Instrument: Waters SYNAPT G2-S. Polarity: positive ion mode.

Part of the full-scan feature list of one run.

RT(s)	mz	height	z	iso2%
303	184.924	1.5e2	-	-
303	197.907	1.2e2	-	-
303	132.003	7.4e1	-	-
303	526.948	7.4e1	-	-
303	616.645	2.4e2	-	-
303	179.062	2.2e2	-	-
303	210.931	2.1e2	-	-
303	196.911	2.0e2	-	-
303	97.028	1.8e2	-	-
303	159.058	1.4e2	-	-
304	114.966	2.7e2	-	-
304	275.884	2.6e2	-	-
304	121.970	2.2e2	-	-
304	371.033	1.1e2	-	-
304	213.886	2.7e2	-	-
304	191.141	2.0e2	-	-
304	247.890	1.8e2	-	-
304	122.058	9.3e1	-	-
304	285.443	8.8e1	-	-
304	152.054	2.7e2	-	-
304	605.268	1.1e2	-	-
305	301.074	2.5e2	-	-
305	183.921	1.4e2	-	-
305	195.121	1.2e2	-	-
305	217.858	3.2e2	-	-
305	141.982	3.2e2	-	-
305	166.959	1.7e2	-	-
305	319.948	2.5e2	-	-
305	112.050	1.9e2	-	-
305	304.955	7.1e1	-	-
306	100.931	2.0e2	-	-
306	347.814	1.9e2	-	-
306	184.886	1.6e2	-	-
306	233.077	1.5e2	-	-
306	258.884	3.5e2	-	-
306	429.035	2.8e2	-	-
306	371.538	2.2e2	-	-
306	117.959	2.0e2	-	-
306	169.904	1.8e2	-	-
306	246.857	1.1e2	-	-
306	173.047	3.4e2	-	-
306	197.126	2.1e2	-	-
306	616.643	1.9e2	-	-
306	409.965	5.3e2	-	-
306	261.488	2.9e2	-	-
306	307.856	1.9e2	-	-
306	290.432	1.4e2	-	-
306	183.114	1.5e2	-	-
306	233.496	1.4e2	-	-
306	181.105	1.2e2	-	-
306	209.978	9.6e1	-	-
306	156.960	3.1e2	-	-
306	201.884	2.3e2	-	-
306	175.918	1.9e2	-	-
306	262.858	1.8e2	-	-
307	241.884	2.5e2	-	-
307	181.983	1.4e2	-	-
307	104.009	3.1e2	-	-
307	305.957	1.7e2	-	-
307	319.952	3.7e2	-	-
307	171.147	2.6e2	-	-
307	790.342	1.9e2	-	-
307	150.914	1.4e2	-	-
308	156.043	2.3e2	-	-
308	213.968	1.2e2	-	-
308	137.964	4.1e2	-	-
308	624.129	2.7e2	2	-
308	152.902	1.2e2	-	-
308	270.917	1.0e2	-	-
308	177.947	9.4e1	-	-
309	114.964	2.4e2	-	-
309	187.124	1.1e2	-	-
309	218.924	2.8e2	-	-
309	158.002	1.4e2	-	-
309	305.953	3.1e2	-	-
309	99.968	2.5e2	-	-
309	111.091	2.0e2	-	-
309	597.673	1.8e2	-	-
309	140.068	1.8e2	-	-
309	241.479	1.7e2	-	-
309	80.944	1.3e2	-	-
309	110.960	1.2e2	-	-
310	208.942	4.4e2	-	-
310	156.961	3.4e2	-	-
310	145.929	2.6e2	-	-
310	688.147	2.2e2	-	-
310	395.673	2.0e2	-	-
310	260.934	1.5e2	-	-
310	113.938	9.0e1	-	-
310	166.956	2.0e2	-	-
310	273.894	1.5e2	-	-
310	158.097	1.1e2	-	-
310	290.854	9.1e1	-	-
310	258.884	3.5e2	-	-
310	183.110	2.5e2	-	-
310	130.007	2.2e2	-	-
310	98.985	1.7e2	-	-
310	161.094	1.6e2	-	-
310	114.959	1.2e2	-	-
310	299.439	1.2e2	-	-
310	617.149	1.1e2	-	-
310	262.856	3.5e2	-	-
310	115.963	3.5e2	-	-
310	187.092	2.5e2	-	-
310	348.066	2.3e2	-	-
310	189.019	1.9e2	-	-
310	243.884	1.4e2	-	-
310	192.930	1.0e2	-	-
311	102.012	5.0e2	-	-
311	223.905	2.8e2	-	-
311	111.968	2.5e2	-	-
311	209.979	1.7e2	-	-
311	105.953	1.1e2	-	-
311	392.812	1.0e2	-	-
311	218.106	1.5e2	-	-
311	247.891	2.9e2	-	-
312	429.027	1.3e2	-	-
312	268.907	4.6e2	-	-
312	236.936	4.2e2	-	-
312	193.930	3.0e2	-	-
312	138.971	1.6e2	-	-
312	124.955	1.5e2	-	-
312	193.928	6.0e2	-	-
312	100.931	1.9e2	-	-
312	179.988	1.7e2	-	-
312	280.868	1.2e2	-	-
312	110.959	1.8e2	-	-
312	605.269	1.6e2	-	-
312	97.028	1.4e2	-	-
312	328.875	9.1e1	-	-
313	108.960	2.5e2	-	-
313	139.962	2.3e2	-	-
313	133.085	2.2e2	-	-
313	210.932	1.7e2	-	-
313	150.912	1.6e2	-	-
313	118.085	1.4e2	-	-
313	175.917	1.1e2	-	-
313	217.857	2.5e2	-	-
313	140.959	2.2e2	-	-
313	624.131	2.0e2	-	-
313	114.971	1.7e2	-	-
313	138.961	1.5e2	-	-
313	113.940	1.3e2	-	-
313	201.861	9.0e1	-	-
313	307.857	2.6e2	-	-
313	301.072	1.6e2	-	-
313	790.332	1.3e2	-	-
313	279.965	1.2e2	-	-
313	309.936	1.1e2	-	-
313	116.926	8.8e1	-	-
314	279.863	2.3e2	-	-
314	98.984	1.3e2	-	-
315	280.096	3.4e2	-	-
315	245.890	1.9e2	-	-
315	168.953	1.5e2	-	-
315	392.811	1.5e2	-	-
315	173.869	7.7e1	-	-
315	688.148	2.2e2	-	-
315	213.887	2.1e2	-	-
315	196.913	1.8e2	-	-
315	187.093	3.4e2	-	-
315	94.965	3.4e2	-	-
315	241.881	3.4e2	-	-
315	128.971	2.6e2	-	-
315	295.835	9.1e1	-	-
315	136.113	7.3e1	-	-
315	141.983	3.4e2	-	-
315	273.890	1.9e2	-	-
315	130.064	1.7e2	-	-
315	145.033	1.4e2	-	-
316	348.070	1.9e2	-	-
316	97.961	1.7e2	-	-
316	624.626	2.9e2	-	-
316	165.911	1.9e2	-	-
316	219.896	1.9e2	-	-
316	201.885	3.1e2	-	-
316	116.975	2.3e2	-	-
316	161.011	2.1e2	-	-
316	790.345	1.9e2	-	-
316	290.433	1.8e2	-	-
316	177.956	1.8e2	-	-
316	103.955	1.6e2	-	-
316	281.097	1.0e2	-	-
316	144.078	2.8e2	-	-
316	242.884	1.5e2	-	-
317	262.856	2.4e2	-	-
317	166.956	2.1e2	-	-
317	275.106	1.0e2	-	-
318	191.938	4.7e2	-	-
318	181.984	1.8e2	-	-
318	142.960	1.3e2	-	-
318	171.147	4.0e2	-	-
318	183.111	2.9e2	-	-
318	413.260	2.8e2	-	-
318	143.958	2.0e2	-	-
318	131.928	1.7e2	-	-
318	247.888	1.7e2	-	-
318	233.078	1.4e2	-	-
318	319.952	3.7e2	-	-
318	234.860	2.2e2	-	-
318	114.967	2.1e2	-	-
318	159.058	2.0e2	-	-
318	597.673	1.4e2	-	-
318	74.937	1.3e2	-	-
318	239.147	2.8e2	-	-
318	407.971	2.7e2	-	-
318	459.229	1.6e2	-	-
318	176.984	7.6e1	-	-
319	201.887	2.5e2	-	-
319	236.934	2.4e2	-	-
319	458.901	2.0e2	-	-
319	359.099	1.7e2	-	-
319	100.957	2.1e2	-	-
319	249.871	1.4e2	-	-
319	112.051	1.4e2	-	-
319	616.642	2.5e2	-	-
319	111.967	2.4e2	-	-
319	624.127	2.2e2	-	-
319	131.970	1.6e2	-	-
319	150.913	1.4e2	-	-
319	115.938	1.4e2	-	-
319	110.960	1.2e2	-	-
320	262.132	2.9e2	-	-
320	348.067	2.9e2	-	-
320	277.103	1.7e2	-	-
320	121.970	1.4e2	-	-
320	239.145	3.6e2	-	-
320	199.092	2.0e2	-	-
320	318.951	1.1e2	-	-
320	124.955	1.1e2	-	-
320	186.951	1.0e2	-	-
320	187.922	1.6e2	-	-
320	98.970	1.4e2	-	-
320	207.982	1.0e2	-	-
320	191.141	1.5e2	-	-
321	239.147	3.8e2	-	-
321	233.493	1.6e2	-	-
321	71.929	1.5e2	-	-
321	197.127	1.4e2	-	-
321	429.236	1.1e2	-	-
321	92.966	1.4e2	-	-
321	688.145	2.7e2	-	-
321	224.489	2.4e2	-	-
321	118.086	1.9e2	-	-
321	605.272	1.4e2	-	-
321	137.064	1.1e2	-	-
321	214.916	4.7e2	-	-
321	182.960	3.7e2	-	-
321	247.892	2.0e2	-	-
321	223.907	2.0e2	-	-
321	184.923	1.7e2	-	-
321	87.944	1.2e2	-	-
322	171.148	2.5e2	-	-
322	100.931	1.7e2	-	-
322	214.912	1.4e2	-	-
322	268.909	4.2e2	-	-
322	186.954	1.4e2	-	-
322	169.906	1.4e2	-	-
322	131.928	2.1e2	-	-
322	173.075	1.8e2	-	-
322	199.178	1.5e2	-	-
323	166.958	2.2e2	-	-
323	195.120	1.3e2	-	-
323	193.906	1.2e2	-	-
323	138.986	9.9e1	-	-
323	98.973	8.0e1	-	-
323	125.986	2.8e2	-	-
323	114.971	1.9e2	-	-
323	295.833	1.3e2	-	-
323	149.023	2.7e2	-	-
323	246.862	1.7e2	-	-
323	177.956	1.3e2	-	-
323	140.092	8.0e1	-	-
323	158.962	4.4e2	-	-
323	217.858	2.2e2	-	-
323	145.033	1.8e2	-	-
323	196.911	1.6e2	-	-
323	132.003	1.4e2	-	-
323	598.176	1.3e2	-	-
323	688.148	1.3e2	-	-
323	102.013	3.8e2	-	-
323	98.984	1.3e2	-	-
323	140.066	1.0e2	-	-
324	114.963	1.8e2	-	-
324	250.897	9.4e1	-	-
324	84.937	7.2e1	-	-
324	624.627	2.4e2	-	-
324	117.959	1.5e2	-	-
324	319.951	3.8e2	-	-
324	790.333	1.8e2	-	-
324	189.935	9.9e1	-	-
324	229.138	8.6e1	-	-
324	597.668	2.4e2	-	-
324	246.858	2.0e2	-	-
324	140.959	1.6e2	-	-
325	208.944	4.4e2	-	-
325	348.066	3.8e2	-	-
325	128.971	2.1e2	-	-
325	150.914	1.1e2	-	-
325	409.961	1.7e2	-	-
325	181.107	7.9e1	-	-
325	114.967	2.1e2	-	-
325	130.008	1.7e2	-	-
325	124.956	1.6e2	-	-
325	191.142	1.2e2	-	-
325	187.092	9.2e1	-	-
326	193.928	4.8e2	-	-
326	241.881	3.6e2	-	-
326	258.884	3.3e2	-	-
326	371.033	2.1e2	-	-
326	116.974	1.6e2	-	-
326	225.108	1.6e2	-	-
326	168.063	7.1e1	-	-
326	359.099	1.8e2	-	-
326	344.579	1.4e2	-	-
327	262.855	2.0e2	-	-
327	121.971	1.7e2	-	-
327	151.920	1.4e2	-	-
327	90.976	1.3e2	-	-
327	526.946	1.2e2	-	-
327	118.084	1.0e2	-	-
327	187.921	9.1e1	-	-
328	688.147	3.1e2	-	-
328	181.922	1.3e2	-	-
328	93.974	1.2e2	-	-
328	268.904	1.9e2	-	-
328	138.971	1.6e2	-	-
328	192.938	1.5e2	-	-
328	112.050	1.4e2	-	-
328	139.963	1.3e2	-	-
328	87.944	1.3e2	-	-
328	166.957	1.2e2	-	-
328	98.969	9.0e1	-	-
328	99.969	2.4e2	-	-
328	116.976	3.1e2	-	-
328	181.985	2.1e2	-	-
328	261.489	1.4e2	-	-
328	114.971	2.0e2	-	-
328	125.106	1.4e2	-	-
328	429.237	1.4e2	-	-
328	128.970	1.6e2	-	-
328	409.965	1.2e2	-	-
328	140.994	1.1e2	-	-
329	141.982	3.7e2	-	-
329	215.086	2.5e2	-	-
329	395.669	1.5e2	-	-
329	168.953	1.5e2	-	-
329	407.968	1.4e2	-	-
329	114.966	2.2e2	-	-
329	138.989	2.0e2	-	-
329	179.988	1.6e2	-	-
329	150.912	1.6e2	-	-
329	207.983	1.6e2	-	-
329	275.108	1.4e2	-	-
329	100.931	1.1e2	-	-
329	131.966	9.1e1	-	-
330	144.080	4.1e2	-	-
330	143.960	2.5e2	-	-
330	138.963	2.1e2	-	-
330	196.910	1.3e2	-	-
330	179.063	1.2e2	-	-
330	191.140	1.2e2	-	-
330	70.941	1.0e2	-	-
330	247.890	2.4e2	-	-
330	151.921	2.1e2	-	-
330	290.432	2.0e2	-	-
330	239.148	1.7e2	-	-
330	605.277	1.5e2	-	-
330	149.906	1.3e2	-	-
331	194.116	4.5e2	-	-
331	140.959	1.3e2	-	-
331	98.983	1.3e2	-	-
332	191.939	4.5e2	-	-
332	301.072	2.7e2	-	-
332	115.964	2.6e2	-	-
332	191.930	2.0e2	-	-
332	110.960	1.9e2	-	-
332	159.100	1.5e2	-	-
332	790.347	1.5e2	-	-
332	188.936	1.8e2	-	-
332	117.958	1.1e2	-	-
332	141.934	1.0e2	-	-
332	126.970	8.2e1	-	-
332	71.929	2.5e2	-	-
332	184.922	1.7e2	-	-
332	689.159	1.1e2	-	-
333	208.941	5.5e2	-	-
333	395.673	3.0e2	-	-
333	429.032	2.4e2	-	-
333	179.989	1.9e2	-	-
333	392.812	1.3e2	-	-
333	413.263	2.3e2	-	-
334	213.886	3.2e2	-	-
334	643.102	2.1e2	-	-
334	261.121	2.1e2	-	-
334	97.961	2.0e2	-	-
334	140.067	1.6e2	-	-
334	173.046	1.0e2	-	-
334	250.899	8.3e1	-	-
334	347.814	1.9e2	-	-
